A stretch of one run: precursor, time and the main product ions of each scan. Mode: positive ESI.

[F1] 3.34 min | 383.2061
strong (>30%): 184.0527 185.0775
medium (5-30%): 86.0660 104.0785 124.9739 127.0066 186.0838
weak (<5%): 125.9986 151.0867 166.0398 187.0802 201.0500 230.0778 277.2031 361.2087 375.2357

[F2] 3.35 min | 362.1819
strong (>30%): 127.0064 185.0776 186.0856 277.2023
medium (5-30%): 86.0656 98.9547 143.0021 145.0184 151.0879 154.9872 173.0002 183.0377 184.0676 187.0877 201.0500 221.1352 224.9908 230.0795 239.1258 249.2027 269.1658 278.2050 279.1364 281.0209 295.2138 319.1725 333.1898 338.2145 351.2420

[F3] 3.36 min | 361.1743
strong (>30%): 127.0066 151.0883 277.2024
medium (5-30%): 98.9553 99.0518 145.0186 154.9874 172.9991 185.0778 186.0857 201.0511 219.0614 221.1357 224.9923 278.2066 281.0222 295.2151 333.1863 351.2430
weak (<5%): 95.0205 128.0095 137.0704 152.0910 165.1058 183.0390 184.0516 239.1268 269.1659 277.1618 299.0364 319.1723 336.2339 338.2162

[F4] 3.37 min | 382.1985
strong (>30%): 104.0787 184.0527
medium (5-30%): 86.0663 124.9739 127.0065 151.0882 154.9870 185.0559 201.0502 277.2027 278.2057 360.2022
weak (<5%): 105.0820 166.0404 183.0378 185.0757 186.0845 221.1358 295.2143 330.6645 331.1671 333.1882 375.2389

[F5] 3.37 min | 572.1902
strong (>30%): 184.0528
medium (5-30%): 86.0662 104.0792 147.0199 189.0340 201.1047 239.0181 299.0423 412.2020 452.2338 487.0972 488.1017 528.3463 534.3140 552.3279 570.3363
weak (<5%): 72.0483 98.0666 120.0540 124.9738 163.0177 185.0730 196.0780 229.1010 243.1532 245.0290 253.0329 257.0310 281.0335 379.0746 389.0992 423.0647 453.2383 516.3048 535.3226 553.3278

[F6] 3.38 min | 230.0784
strong (>30%): 127.0068
medium (5-30%): 68.0172 99.9917 115.0277 128.0070 143.0028 174.1076 182.0760 202.1410 228.1213
weak (<5%): 69.0254 93.0406 94.0240 105.0426 117.0423 119.0575 124.9939 126.0002 128.0359 129.0008 129.0463 131.0596 142.0503 144.0543 146.0497 148.0601 152.9896 157.0792 159.0785 165.0434 167.0523 168.0588 172.0888 186.0852 228.0813 228.1640

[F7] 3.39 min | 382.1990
strong (>30%): 104.0786 184.0529 277.2023
medium (5-30%): 86.0661 124.9737 127.0068 151.0881 154.9879 185.0564 201.0497 278.2064 360.2022 375.2366
weak (<5%): 98.9545 105.0815 145.0190 166.0404 183.0374 185.0760 186.0851 221.0925 221.1358 295.2127 321.6577 330.6647 333.1872 360.7034

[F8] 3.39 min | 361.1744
strong (>30%): 127.0065 277.2024
medium (5-30%): 79.0231 86.0671 95.0200 98.9549 121.0735 128.0115 129.0023 145.0198 151.0881 154.9878 161.1101 172.9997 184.0525 185.0771 186.0840 201.0505 219.0601 221.0909 221.1362 237.1293 239.1248 241.0627 259.0756 261.0902 278.2033 279.1376 280.1700 295.2139 333.1855 338.2178 351.2419 359.1795 359.2291

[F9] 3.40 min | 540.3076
strong (>30%): 127.0067 185.0776 437.2406 496.3161 497.3185 498.3301
medium (5-30%): 145.0190 151.0876 186.0839 279.1384 293.1990 338.2139 419.2288 421.2450 438.2447 499.3339
weak (<5%): 86.0658 125.9984 128.0091 153.1042 163.0165 187.0753 230.0770 275.1872 280.1438 403.2352 420.2355 435.2248 439.2425 453.2371 481.2329 494.2997 500.3302 540.3055

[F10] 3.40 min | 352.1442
strong (>30%): 308.1159 322.0958 336.1124 337.1190 352.1440
medium (5-30%): 294.0995 309.1196 320.1163 321.0883 323.0999 338.1224
weak (<5%): 291.1118 292.0838 293.0907 295.1032 307.1078 320.0841 321.1186 339.1245

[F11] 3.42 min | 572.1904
strong (>30%): 147.0204 189.0344 239.0167 487.0973 488.1009
medium (5-30%): 86.0657 98.0676 163.0165 231.0488 240.0213 245.0292 253.0327 257.0289 281.0307 299.0422 363.0771 389.0934 415.0752 445.0861 469.0859 489.1012 572.1888
weak (<5%): 148.0245 184.0531 190.0374 227.0168 229.0329 229.1375 271.0468 283.0091 300.0472 325.0233 361.0995 377.0582 390.0965 391.0728

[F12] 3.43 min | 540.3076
strong (>30%): 127.0064 185.0773 437.2407 496.3163 497.3204
medium (5-30%): 86.0659 145.0186 186.0840 279.1380 419.2292 435.2225 438.2424 494.3003 498.3306 499.3334
weak (<5%): 120.0530 125.9988 151.0878 163.0153 171.0004 187.0782 293.1977 297.1500 338.2123 417.2124 420.2339 421.2433 436.2282 439.2458 453.2354 463.2205 481.2351 495.3016 540.3073

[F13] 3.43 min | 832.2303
strong (>30%): 341.0571 381.0878 729.1295 747.1389 748.1416
medium (5-30%): 86.0647 116.0445 120.0545 155.0574 163.0164 175.0175 183.1278 185.0805 186.0863 197.1081 205.0304 211.1265 225.1055 229.1372 243.1548 245.0298 326.1762 327.1959 367.0361 368.0398 379.0735 407.0705 408.0710 451.2240 510.3044 533.2697 543.0951 749.1418 829.4471 830.4498 832.2225

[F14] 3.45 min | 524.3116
strong (>30%): 185.0775 186.0849 230.0780 419.2292 478.3043
medium (5-30%): 125.9985 127.0063 163.0165 187.0807 401.2195 403.2332 420.2328 462.3087 479.3081 480.3179 481.3221
weak (<5%): 145.0181 164.0207 205.0302 231.0811 263.1230 271.0084 277.2002 379.0707 385.2203 404.2372 421.2292 435.2245 445.2104 463.2202 463.3131 522.2981

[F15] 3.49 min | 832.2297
strong (>30%): 163.0169 747.1383 748.1403
medium (5-30%): 86.0661 175.0171 205.0309 245.0282 269.0320 271.0094 341.0554 342.0598 351.0753 367.0363 368.0397 379.0725 380.0764 381.0881 407.0691 408.0732 525.0773 543.0906 729.1266 730.1310 749.1456 832.2299
weak (<5%): 203.0149 271.0438 299.0407 323.0439 349.0233 382.0893 403.0753 449.0781 569.0705 701.1325 745.1252

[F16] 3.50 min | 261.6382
strong (>30%): 127.0066 185.0778 186.0857
medium (5-30%): 93.0405 95.0562 105.0422 107.0571 125.9971 128.0084 129.0021 135.0570 187.0879 230.0769
weak (<5%): 79.0230 81.0392 91.0240 95.0200 97.0361 99.9927 109.0725 117.0413 119.0583 121.0740 131.0600 133.0757 143.0020 145.0767 149.0699 151.0076 159.0952 170.0518 171.0000 180.1309 188.0800 235.1132 244.1895

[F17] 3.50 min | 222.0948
strong (>30%): 166.0274 207.0700 222.0934
medium (5-30%): 69.0374 82.0344 105.0409 108.0160 111.0031 119.0214 119.0581 126.0050 126.0287 133.0045 134.0335 135.0164 139.0119 140.0109 147.0170 151.0035 151.0364 153.0245 154.0273 162.0311 162.0694 165.0380 178.0297 178.0613 194.0618 194.1013 208.0732
weak (<5%): 109.0648 120.0639 176.0498 177.1071 179.0719 192.0881

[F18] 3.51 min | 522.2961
strong (>30%): 185.0777 186.0851 230.0787
medium (5-30%): 127.0067 163.0163 403.2339 404.2388 419.2289 420.2320 462.3106 478.3053 479.3085 480.3214
weak (<5%): 125.9985 145.0176 187.0834 231.0806 271.0078 385.2237 481.3232

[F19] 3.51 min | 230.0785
strong (>30%): 127.0061
medium (5-30%): 99.9938 128.0099 143.0045 186.0854
weak (<5%): 69.0242 94.0226 115.0033 121.0623 125.9992 129.0053 148.0880 160.0942 174.1068

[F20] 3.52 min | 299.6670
strong (>30%): 127.0066 185.0775 186.0851
medium (5-30%): 125.9985 151.0880 187.0870 193.1392 230.0784 277.2014
weak (<5%): 81.0386 86.0656 93.0408 95.0566 109.0735 119.0580 128.0083 135.0923 137.0716 152.9884 161.1093 171.0011 188.0816 249.2052 295.2133

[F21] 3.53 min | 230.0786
strong (>30%): 127.0065
medium (5-30%): 99.9922 121.0609 128.0089 143.0020 186.0861 228.1574
weak (<5%): 67.0070 69.0238 83.0290 94.0222 112.0475 115.0268 125.9968 128.0375 129.0014 129.0421 134.0736 144.0581 148.0909 158.0742 171.0003 172.0946 187.0986 188.1198 230.0793

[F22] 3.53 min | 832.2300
strong (>30%): 747.1376 748.1389 832.2299
medium (5-30%): 86.0659 163.0161 175.0176 205.0324 245.0301 269.0318 271.0086 299.0437 341.0565 367.0363 379.0727 380.0758 381.0880 407.0686 408.0674 525.0745 543.0885 569.0701 729.1293 730.1320 749.1448
weak (<5%): 98.0692 147.0200 164.0198 247.0434 323.0387 342.0608 368.0407 405.0889 449.0785 673.1269 701.1248 731.1337

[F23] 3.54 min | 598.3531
strong (>30%): 185.0774 186.0848 556.3756 557.3784
medium (5-30%): 127.0070 211.1247 219.0610 230.0776 277.2028 479.2871 480.2891 495.2839 539.2745 540.2851 554.3595 555.3633 558.3804
weak (<5%): 86.0674 120.0545 125.9974 163.0169 183.1282 184.0693 187.0779 197.1053 201.0535 243.1509 257.1352 263.0554 263.1230 287.0408 464.2818 493.2675 538.3636 556.3042 595.3568

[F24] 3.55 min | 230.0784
strong (>30%): 119.0223 127.0063 147.0197
medium (5-30%): 91.0257 99.9928 143.0036 148.0229
weak (<5%): 68.0159 83.0306 85.9764 86.0640 94.0229 105.0415 107.0584 112.0483 115.0265 118.9875 119.0601 121.0621 128.0101 129.0031 130.9759 133.0744 134.0716 137.0735 152.9874 154.0514 171.1205 173.0760 174.1033 182.0786 184.0967 186.0866 200.0498 200.1224 228.1581

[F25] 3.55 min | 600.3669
strong (>30%): 185.0782 186.0847 556.3745 557.3793
medium (5-30%): 127.0068 145.0187 183.1280 219.0617 230.0798 277.2005 479.2881 480.2971 495.2829 554.3578 555.3620 558.3748
weak (<5%): 86.0653 120.0532 125.9997 159.0639 184.0686 187.0765 188.0811 197.1066 201.0475 211.1261 229.1352 231.0800 278.2062 496.2849 497.2890 538.3616 539.2816 539.3638 540.2718 598.3473

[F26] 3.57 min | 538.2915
strong (>30%): 127.0073 435.2250 494.2997 498.3311
medium (5-30%): 86.0654 120.0537 145.0193 163.0152 179.0447 184.0689 185.0775 186.0868 201.0729 230.0799 235.0736 243.1530 245.0674 336.1147 417.2127 421.2465 436.2318 437.2339 451.2233 478.3415 495.3045 496.3141 499.3324 536.2857 538.2852
weak (<5%): 137.0350 480.3182 497.3169 497.3527 535.1680 535.2890 536.3252

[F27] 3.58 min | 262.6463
strong (>30%): 127.0066 185.0775 186.0853
medium (5-30%): 95.0563 125.9987 128.0089 151.0883 187.0881 230.0788
weak (<5%): 79.0233 81.0386 91.0243 93.0402 99.9929 105.0414 107.0578 109.0736 121.0745 129.0025 135.0923 143.0027 147.0932 152.9885 171.0003 188.0818 193.1391 231.0808 237.1266

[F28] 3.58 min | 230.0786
strong (>30%): 127.0066
medium (5-30%): 99.9930 143.0029 159.0690 174.0935 186.0865
weak (<5%): 68.0169 69.0245 128.0103 129.0028 161.0845 173.0860

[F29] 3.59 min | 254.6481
strong (>30%): 127.0064 186.0854
medium (5-30%): 81.0395 93.0401 95.0560 128.0087 129.0031 185.0779 187.0877 230.0786
weak (<5%): 67.0211 79.0232 99.9925 107.0578 109.0731 121.0750 125.9981 131.0604 135.0914 149.1093 151.0876 152.9880 171.0007

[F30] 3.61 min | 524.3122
strong (>30%): 185.0777 480.3206
medium (5-30%): 127.0063 145.0189 186.0828 277.2024 295.2139 421.2450 422.2485 465.2366 481.3238 482.3307
weak (<5%): 125.9985 187.0753 296.2171 419.2291 447.2269 466.2398 478.3050

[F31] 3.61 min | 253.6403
strong (>30%): 127.0068 185.0774 186.0852
medium (5-30%): 81.0391 93.0404 99.9931 109.0724 125.9988 128.0092 151.0889 171.0017 187.0863 230.0789
weak (<5%): 79.0233 86.0660 91.0237 95.0565 105.0415 107.0573 119.0579 121.0747 124.9911 129.0029 133.0757 147.0914 152.9889 188.0800 193.1385

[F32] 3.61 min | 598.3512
strong (>30%): 277.2017 495.2852 496.2881 554.3604 555.3636
medium (5-30%): 127.0059 201.0492 219.0622 278.2053 497.2858 511.2811 556.3604 598.3536
weak (<5%): 145.0184 151.0884 185.0761 220.0654 221.1362 295.2151 351.2456 421.2440 439.2530 477.2755 512.2809 539.2746 595.3475

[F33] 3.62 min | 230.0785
strong (>30%): 127.0069
medium (5-30%): 68.0155 99.9919 143.0040 148.0887 152.9877 174.0956 175.0966 186.0847 213.1302 228.1575
weak (<5%): 69.0282 83.0300 84.0134 94.0243 107.0233 108.0541 122.0642 128.9863 129.0018 129.0420 136.0863 143.0620 155.0092 157.0748 159.0671 160.0892 161.0837 171.0951 173.0689 182.0736 184.0905 185.0744 187.1174 230.0808

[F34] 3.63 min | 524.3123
strong (>30%): 185.0776 186.0842 482.3358
medium (5-30%): 127.0068 145.0189 230.0787 277.2022 295.2134 405.2494 419.2292 421.2450 465.2361 480.3205 481.3248 483.3393
weak (<5%): 125.9987 171.0011 184.0688 187.0774 403.2333 406.2523 422.2473 447.2245 464.3252 466.2400 478.3051 484.3388

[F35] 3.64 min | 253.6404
strong (>30%): 127.0063 186.0851
medium (5-30%): 81.0388 93.0399 95.0561 107.0582 121.0739 128.0093 171.0007 185.0768 187.0872 230.0778
weak (<5%): 67.0211 79.0224 91.0237 99.9926 105.0413 109.0741 119.0594 123.0907 125.9978 129.0025 133.0750 135.0924 143.0019 152.9896 188.0813 231.0821

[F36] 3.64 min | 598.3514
strong (>30%): 219.0621 277.2024 495.2850 496.2889 554.3603 555.3633
medium (5-30%): 127.0064 151.0887 278.2055 295.2122 479.2923 497.2862 539.2748 556.3710 557.3780 598.3529
weak (<5%): 145.0196 163.0153 185.0786 186.0861 201.0489 220.0658 221.1342 351.2433 403.2332 421.2480 439.2594 477.2728 480.2962 498.2849 511.2774 540.2782

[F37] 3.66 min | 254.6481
strong (>30%): 127.0065 186.0857
medium (5-30%): 81.0388 93.0406 95.0568 119.0586 128.0089 129.0032 185.0775 230.0784
weak (<5%): 67.0225 79.0231 86.0658 97.0716 99.9915 107.0570 109.0735 121.0754 123.0907 124.9915 125.9980 133.0764 135.0914 143.0046 145.0755 147.0926 170.9998 177.1046 187.0855 221.0948 227.0650 235.1544 252.1628

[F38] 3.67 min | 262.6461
strong (>30%): 127.0065 186.0853
medium (5-30%): 81.0395 95.0558 128.0092 171.0009 185.0769 187.0878 230.0782
weak (<5%): 79.0234 91.0244 93.0405 99.9938 105.0413 107.0576 109.0727 119.0580 121.0742 125.9990 129.0023 131.0594 133.0766 143.0029 147.0939 151.0089 151.0868 152.9878 188.0821 231.0820

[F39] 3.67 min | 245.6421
strong (>30%): 81.0381 95.0324 105.0416 107.0563 121.0138 127.0062 139.0265 169.0443 186.0853 187.0902 198.1019 205.1052
medium (5-30%): 93.0400 114.9265 126.0002 130.9761 131.0592 137.0345 140.9993 145.0766 146.0916 147.0534 157.0786 160.0106 162.0639 165.0496 172.0908 184.0742 189.0723 199.0953 226.1058 227.1144 243.1781

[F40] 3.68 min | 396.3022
strong (>30%): 198.1656 396.3030
medium (5-30%): 199.1698 224.1828
weak (<5%): 86.0662 111.0533 139.0860 157.0629 180.1528 196.1499 225.1863 293.1965 378.2915

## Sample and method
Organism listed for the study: Several mushrooms species
Instrument: impact HD
Material: mushroom fruiting body tissue
Setting: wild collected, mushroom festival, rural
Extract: methanol
Title: Mount Pisgah Mushrooms 2019 Samples
MassIVE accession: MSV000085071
